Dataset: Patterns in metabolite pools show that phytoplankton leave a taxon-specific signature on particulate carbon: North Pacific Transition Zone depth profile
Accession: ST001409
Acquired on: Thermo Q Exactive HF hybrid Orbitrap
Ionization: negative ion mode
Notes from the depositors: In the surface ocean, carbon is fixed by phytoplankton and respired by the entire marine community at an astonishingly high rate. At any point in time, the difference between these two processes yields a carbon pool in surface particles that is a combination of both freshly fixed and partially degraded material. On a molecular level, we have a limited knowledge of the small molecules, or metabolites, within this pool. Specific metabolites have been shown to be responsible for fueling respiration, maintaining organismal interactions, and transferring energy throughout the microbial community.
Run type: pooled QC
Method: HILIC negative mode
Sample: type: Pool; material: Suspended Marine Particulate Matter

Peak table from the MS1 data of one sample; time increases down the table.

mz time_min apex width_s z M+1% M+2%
117.018 5.24 1.1e5 29 - - -
157.050 5.26 1.8e5 83 - - -
72.992 5.26 1.3e5 22 - - -
80.916 5.26 9.2e4 5 - - -
132.056 5.27 3.1e5 12 - - -
92.024 5.27 2.2e5 11 - - -
124.051 5.27 2.1e5 12 - - -
61.004 5.27 2.0e5 10 - - -
118.040 5.27 1.1e5 7 - - -
134.035 5.27 1.0e5 14 - - -
61.998 5.29 1.9e5 10 - - -
102.055 5.29 1.2e5 17 - - -
95.979 5.30 2.5e5 25 - - -
125.899 5.30 2.1e5 22 - - -
381.204 5.32 2.3e5 62 - - -
562.875 5.32 1.1e5 17 - - -
180.094 5.33 1.9e5 32 - - -
158.911 5.33 1.2e5 8 - - -
171.066 5.33 1.2e5 7 - - -
227.526 5.35 1.6e5 14 - - -
117.055 5.36 1.0e5 10 - - -
325.185 5.38 9.6e4 12 - - -
101.023 5.39 1.4e5 32 - - -
111.019 5.39 1.1e5 8 - - -
60.980 5.41 1.8e5 8 - - -
160.911 5.41 1.1e5 27 - - -
96.008 5.41 1.1e5 10 - - -
214.081 5.41 6.6e4 5 - - -
164.071 5.44 3.4e5 23 - - -
346.872 5.44 1.4e5 5 - - -
226.054 5.44 1.4e5 71 - - -
138.019 5.44 9.9e4 13 - - -
158.008 5.45 1.3e5 31 - - -
112.998 5.45 1.1e5 6 - - -
91.039 5.47 3.2e5 16 - - -
61.004 5.47 1.7e5 10 - - -
100.039 5.47 1.3e5 16 - - -
132.056 5.48 1.6e5 8 - - -
82.029 5.48 1.5e5 23 - - -
281.249 5.48 1.0e5 24 - - -
112.985 5.50 1.2e5 7 - - -
268.072 5.50 1.0e5 18 - - -
102.055 5.54 1.0e5 22 - - -
99.044 5.54 7.6e4 6 - - -
61.027 5.59 3.4e5 30 - - -
173.045 5.59 8.1e4 5 - - -
119.034 5.59 6.9e4 7 - - -
60.957 5.60 2.5e5 6 - - -
61.028 5.60 2.2e5 9 - - -
136.040 5.60 1.6e5 24 - - -
61.009 5.62 1.4e5 5 - - -
167.053 5.62 1.2e5 21 - - -
158.911 5.63 1.3e5 15 - - -
172.007 5.65 2.7e5 16 - - -
227.202 5.66 1.7e5 45 - - -
61.009 5.69 1.7e5 21 - - -
112.998 5.69 1.6e5 21 - - -
60.974 5.71 2.1e5 66 - - -
171.066 5.72 1.3e5 24 - - -
60.948 5.75 3.5e5 18 - - -
91.029 5.75 2.9e5 6 - - -
61.036 5.77 3.0e5 16 - - -
111.019 5.77 1.6e5 22 - - -
300.980 5.77 1.5e5 6 - - -
100.039 5.77 1.1e5 12 - - -
100.985 5.78 1.5e5 14 - - -
325.185 5.78 1.3e5 31 - - -
199.170 5.80 1.1e5 13 - - -
281.249 5.83 1.4e5 6 - - -
98.966 5.83 1.3e5 12 - - -
61.027 5.85 3.9e5 25 - - -
79.956 5.85 1.7e5 46 - - -
158.008 5.85 1.1e5 8 - - -
135.944 5.86 3.8e5 192 - - -
306.069 5.86 1.7e5 5 - - -
60.974 5.89 1.7e5 14 - - -
187.061 5.91 1.0e5 16 - - -
102.055 5.94 1.2e5 8 - - -
151.039 5.94 1.0e5 13 - - -
212.835 5.95 1.4e5 65 - - -
61.998 5.98 2.0e5 13 - - -
105.935 6.00 1.4e5 73 - - -
281.249 6.00 1.2e5 7 - - -
110.035 6.03 1.6e5 36 - - -
213.073 6.04 9.6e4 5 - - -
172.957 6.07 9.9e4 5 - - -
100.960 6.09 2.2e5 129 - - -
91.029 6.10 3.2e5 5 - - -
86.024 6.10 2.7e5 11 - - -
82.029 6.10 2.1e5 23 - - -
105.045 6.10 1.5e5 9 - - -
138.066 6.10 1.4e5 9 - - -
111.055 6.10 1.2e5 8 - - -
336.328 6.10 1.1e5 15 - - -
132.056 6.12 2.2e5 4 - - -
92.024 6.12 1.8e5 18 - - -
81.045 6.12 1.6e5 30 - - -
120.056 6.12 1.5e5 5 - - -
138.019 6.13 9.0e4 19 - - -
117.018 6.15 1.3e5 12 - - -
129.091 6.17 1.6e5 153 - - -
171.066 6.17 1.3e5 34 - - -
158.911 6.17 9.9e4 21 - - -
88.003 6.20 1.3e5 19 - - -
159.067 6.20 1.3e5 11 - - -
129.055 6.21 1.7e5 37 - - -
101.023 6.21 1.4e5 11 - - -
210.059 6.21 1.3e5 16 - - -
306.069 6.21 1.2e5 21 - - -
325.185 6.23 1.2e5 5 - - -
110.024 6.23 1.0e5 7 - - -
60.978 6.24 2.0e5 49 - - -
61.036 6.24 1.8e5 5 - - -
173.045 6.26 1.1e5 7 - - -
281.249 6.26 1.1e5 5 - - -
226.108 6.26 8.9e4 9 - - -
134.035 6.29 1.6e5 19 - - -
100.039 6.29 1.5e5 41 - - -
72.992 6.29 1.5e5 16 - - -
111.019 6.30 1.0e5 18 - - -
61.005 6.32 2.3e5 20 - - -
238.128 6.32 9.3e4 5 - - -
91.029 6.33 2.5e5 13 - - -
148.051 6.33 1.3e5 13 - - -
120.056 6.33 1.2e5 8 - - -
158.008 6.35 1.4e5 66 - - -
61.027 6.38 3.2e5 14 - - -
61.003 6.38 2.7e5 8 - - -
61.036 6.38 2.5e5 5 - - -
130.930 6.38 9.6e4 16 - - -
227.519 6.39 2.3e5 36 - - -
60.974 6.39 1.7e5 8 - - -
61.009 6.41 1.8e5 17 - - -
112.998 6.42 1.3e5 65 - - -
98.966 6.42 1.2e5 36 - - -
138.019 6.44 9.7e4 6 - - -
79.956 6.45 9.2e4 6 - - -
132.056 6.48 3.2e5 5 - - -
105.935 6.48 1.4e5 18 - - -
187.061 6.48 8.7e4 8 - - -
115.075 6.50 4.1e5 216 - - -
60.957 6.50 3.5e5 14 - - -
160.911 6.50 1.0e5 8 - - -
172.957 6.50 9.3e4 5 - - -
325.185 6.50 9.2e4 7 - - -
102.055 6.51 1.0e5 8 - - -
60.968 6.53 2.3e5 9 - - -
61.004 6.53 2.1e5 31 - - -
61.027 6.54 3.2e5 15 - - -
61.010 6.56 1.9e5 18 - - -
238.128 6.56 1.3e5 15 - - -
72.992 6.59 1.3e5 6 - - -
213.073 6.59 1.2e5 14 - - -
128.035 6.59 8.8e4 8 - - -
82.029 6.60 1.4e5 8 - - -
79.956 6.60 1.4e5 6 - - -
92.024 6.62 1.6e5 16 - - -
227.522 6.63 2.1e5 52 - - -
60.980 6.63 1.4e5 8 - - -
102.055 6.63 1.3e5 13 - - -
187.061 6.63 8.4e4 4 - - -
107.035 6.65 4.4e5 5 - - -
145.051 6.65 2.6e5 8 - - -
91.029 6.65 2.2e5 16 - - -
121.051 6.65 2.1e5 8 - - -
134.035 6.65 1.4e5 11 - - -
110.035 6.65 1.2e5 11 - - -
115.939 6.65 8.0e4 7 - - -
346.872 6.66 1.5e5 26 - - -
212.835 6.68 1.4e5 41 - - -
199.170 6.70 9.2e4 10 - - -
117.018 6.73 1.1e5 21 - - -
119.034 6.74 8.8e4 11 - - -
206.047 6.75 1.4e5 77 - - -
562.874 6.75 1.2e5 12 - - -
152.002 6.78 1.3e5 17 - - -
169.098 6.80 3.7e5 71 - - -
129.055 6.80 1.5e5 23 - - -
61.005 6.80 1.5e5 11 - - -
283.130 6.81 1.4e5 37 - - -
210.059 6.84 9.6e4 15 - - -
91.029 6.86 4.1e5 6 - - -
82.040 6.86 3.7e5 4 - - -
132.056 6.86 3.3e5 6 - - -
136.051 6.86 1.9e5 6 - - -
164.035 6.86 1.8e5 21 - - -
68.013 6.86 1.7e5 11 - - -
123.055 6.86 1.6e5 14 - - -
96.008 6.86 7.9e4 8 - - -
187.061 6.89 1.3e5 10 - - -
213.073 6.90 1.0e5 8 - - -
421.169 6.92 1.0e5 11 - - -
88.003 6.95 1.2e5 31 - - -
127.896 6.95 9.1e4 15 - - -
60.948 6.96 3.7e5 21 - - -
256.086 6.99 2.3e5 37 - - -
110.035 6.99 1.3e5 23 - - -
171.066 7.01 2.2e5 6 - - -
157.050 7.01 2.2e5 10 - - -
129.055 7.02 1.3e5 13 - - -
173.045 7.06 8.9e4 8 - - -
348.870 7.07 1.2e5 15 - - -
167.053 7.09 1.1e5 18 - - -
119.034 7.09 1.1e5 17 - - -
98.966 7.10 1.5e5 16 - - -
145.051 7.10 1.5e5 5 - - -
154.087 7.12 1.6e5 21 - - -
102.055 7.13 1.8e5 16 - - -
81.045 7.13 1.3e5 22 - - -
61.027 7.15 3.4e5 41 - - -
91.039 7.15 1.3e5 47 - - -
126.997 7.16 3.0e5 7 - - -
60.974 7.18 2.0e5 14 - - -
199.170 7.19 9.6e4 5 - - -
61.036 7.21 3.1e5 16 - - -
125.899 7.21 2.3e5 5 - - -
168.058 7.21 1.1e5 5 - - -
79.956 7.22 2.7e5 48 - - -
100.039 7.24 1.6e5 32 - - -
117.018 7.24 1.3e5 35 - - -
106.980 7.24 1.3e5 6 - - -
61.008 7.25 1.8e5 20 - - -
336.080 7.25 1.6e5 14 - - -
131.084 7.25 1.6e5 13 - - -
98.024 7.27 1.4e5 67 - - -
227.517 7.29 2.3e5 38 - - -
61.027 7.32 3.5e5 13 - - -
238.109 7.32 1.3e5 21 - - -
106.980 7.34 1.6e5 4 - - -
61.004 7.35 2.6e5 20 - - -
127.896 7.35 1.4e5 12 - - -
101.023 7.37 1.2e5 6 - - -
140.071 7.38 1.4e5 30 - - -
84.008 7.40 3.4e5 153 - - -
134.035 7.40 2.2e5 10 - - -
105.045 7.40 2.0e5 21 - - -
130.040 7.40 1.9e5 10 - - -
148.051 7.40 1.7e5 18 - - -
157.050 7.40 1.5e5 33 - - -
96.976 7.41 1.7e5 55 - - -
76.969 7.43 3.0e5 157 - - -
346.872 7.43 2.2e5 31 - - -
164.035 7.43 1.0e5 7 - - -
139.016 7.44 3.7e5 10 - - -
124.051 7.46 2.3e5 8 - - -
121.051 7.46 1.5e5 15 - - -
114.019 7.46 1.1e5 9 - - -
213.073 7.46 9.3e4 13 - - -
560.877 7.47 3.2e5 51 - - -
145.051 7.47 2.7e5 7 - - -
88.003 7.47 1.7e5 9 - - -
562.875 7.47 1.5e5 44 - - -
300.980 7.47 1.5e5 5 - - -
133.051 7.47 1.4e5 8 - - -
199.170 7.47 1.1e5 9 - - -
227.520 7.49 1.9e5 10 - - -
137.940 7.49 1.5e5 47 - - -
106.980 7.49 1.2e5 7 - - -
110.035 7.49 1.2e5 16 - - -
120.056 7.50 2.6e5 9 - - -
123.055 7.50 2.0e5 47 - - -
92.024 7.50 1.7e5 11 - - -
150.067 7.50 1.4e5 8 - - -
227.202 7.50 1.1e5 20 - - -
107.024 7.50 9.0e4 6 - - -
167.053 7.55 1.4e5 50 - - -
98.966 7.55 1.0e5 12 - - -
155.001 7.56 3.5e5 14 - - -
60.957 7.56 2.5e5 6 - - -
138.019 7.56 1.2e5 6 - - -
68.013 7.58 1.4e5 10 - - -
216.830 7.58 1.0e5 6 - - -
437.803 7.58 7.7e4 6 - - -
214.833 7.63 2.4e5 55 - - -
348.870 7.63 2.2e5 49 - - -
102.055 7.63 1.6e5 36 - - -
132.984 7.63 1.0e5 15 - - -
125.899 7.64 2.3e5 52 - - -
60.980 7.66 1.8e5 17 - - -
105.935 7.67 2.5e5 58 - - -
212.835 7.67 2.3e5 32 - - -
72.992 7.67 1.3e5 38 - - -
328.906 7.67 8.7e4 5 - - -
126.997 7.69 2.6e5 12 - - -
106.980 7.69 1.2e5 11 - - -
227.202 7.69 1.2e5 6 - - -
199.170 7.69 8.7e4 7 - - -
110.035 7.70 9.4e4 5 - - -
164.035 7.72 1.0e5 12 - - -
203.082 7.73 1.5e5 17 - - -
61.004 7.78 2.5e5 28 - - -
60.975 7.78 1.9e5 22 - - -
100.039 7.81 1.2e5 9 - - -
91.039 7.81 1.2e5 22 - - -
227.202 7.82 1.2e5 16 - - -
158.008 7.84 1.1e5 30 - - -
145.051 7.85 2.2e5 15 - - -
381.204 7.85 8.7e4 6 - - -
168.058 7.85 7.7e4 5 - - -
105.045 7.87 1.4e5 14 - - -
171.066 7.87 1.3e5 16 - - -
127.896 7.87 1.2e5 17 - - -
194.868 7.87 1.1e5 40 - - -
268.072 7.90 3.3e5 45 - - -
267.074 7.90 1.2e5 11 - - -
98.966 7.90 1.1e5 6 - - -
61.027 7.91 3.3e5 37 - - -
101.023 7.91 1.6e5 52 - - -
148.051 7.91 1.4e5 14 - - -
199.170 7.91 9.6e4 7 - - -
164.035 7.94 1.1e5 9 - - -
119.034 7.94 9.3e4 9 - - -
60.957 7.97 3.3e5 31 - - -
60.974 7.97 1.9e5 18 - - -
61.010 7.97 1.6e5 14 - - -
136.040 7.99 3.1e5 14 - - -
213.073 7.99 9.7e4 9 - - -
132.984 8.00 1.7e5 11 - - -
107.043 8.00 1.2e5 5 - - -
100.039 8.05 1.5e5 12 - - -
100.985 8.06 1.7e5 87 - - -
98.966 8.08 1.4e5 19 - - -
82.029 8.09 3.7e5 5 - - -
86.024 8.09 2.6e5 73 - - -
92.024 8.09 2.5e5 8 - - -
60.974 8.09 2.0e5 9 - - -
98.024 8.09 1.6e5 66 - - -
96.008 8.09 1.1e5 5 - - -
268.740 8.11 1.2e5 8 - - -
82.960 8.11 9.1e4 6 - - -
138.022 8.14 1.1e5 7 - - -
129.055 8.20 1.3e5 23 - - -
91.039 8.20 1.0e5 6 - - -
117.018 8.20 1.0e5 24 - - -
260.781 8.24 2.5e5 16 - - -
256.785 8.24 2.0e5 26 - - -
60.957 8.26 3.6e5 51 - - -
313.696 8.26 1.7e5 18 - - -
162.840 8.29 2.0e5 33 - - -
221.896 8.30 2.5e5 26 - - -
169.098 8.30 1.4e5 15 - - -
304.681 8.30 1.1e5 17 - - -
158.008 8.33 1.4e5 31 - - -
116.071 8.35 2.1e5 25 - - -
226.054 8.35 1.5e5 49 - - -
160.842 8.36 4.4e5 25 - - -
213.073 8.36 1.2e5 10 - - -
219.898 8.36 1.2e5 17 - - -
82.029 8.38 2.0e5 19 - - -
61.037 8.38 1.5e5 16 - - -
72.992 8.38 1.3e5 6 - - -
292.005 8.39 3.8e5 32 - - -
249.971 8.39 1.5e5 19 - - -
139.016 8.41 1.2e5 10 - - -
112.998 8.42 1.6e5 61 - - -
158.844 8.44 2.2e5 23 - - -
61.003 8.46 2.6e5 11 - - -
124.051 8.46 1.2e5 5 - - -
143.034 8.46 1.1e5 11 - - -
265.738 8.47 2.7e5 36 - - -
223.894 8.47 1.3e5 28 - - -
137.035 8.47 8.4e4 12 - - -
213.073 8.49 1.1e5 7 - - -
92.024 8.50 1.8e5 13 - - -
290.007 8.52 4.1e5 34 - - -
143.920 8.52 1.6e5 31 - - -
88.003 8.53 1.9e5 89 - - -
302.683 8.53 1.2e5 12 - - -
60.977 8.55 1.6e5 11 - - -
137.940 8.55 1.4e5 9 - - -
152.995 8.56 2.6e5 9 - - -
254.882 8.56 1.3e5 19 - - -
227.514 8.58 2.5e5 21 - - -
60.947 8.59 3.9e5 50 - - -
177.869 8.59 1.4e5 14 - - -
249.970 8.59 1.3e5 7 - - -
129.091 8.59 1.3e5 66 - - -
61.009 8.61 1.6e5 6 - - -
114.019 8.61 1.2e5 9 - - -
256.086 8.64 3.5e5 83 - - -
301.889 8.64 3.4e5 5 - - -
132.983 8.64 2.0e5 8 - - -
303.887 8.64 1.9e5 32 - - -
124.051 8.64 1.7e5 18 - - -
169.098 8.64 1.7e5 28 - - -
105.045 8.65 3.6e5 5 - - -
94.913 8.65 3.3e5 20 - - -
120.056 8.65 3.2e5 9 - - -
96.911 8.65 2.8e5 30 - - -
263.740 8.65 2.8e5 35 - - -
157.051 8.65 2.5e5 3 - - -
98.024 8.65 1.8e5 43 - - -
144.921 8.67 1.3e5 10 - - -
100.960 8.67 1.2e5 22 - - -
101.023 8.68 1.4e5 9 - - -
129.055 8.68 1.1e5 16 - - -
304.681 8.70 1.1e5 19 - - -
96.976 8.71 1.4e5 8 - - -
252.884 8.71 1.2e5 8 - - -
110.035 8.73 1.6e5 9 - - -
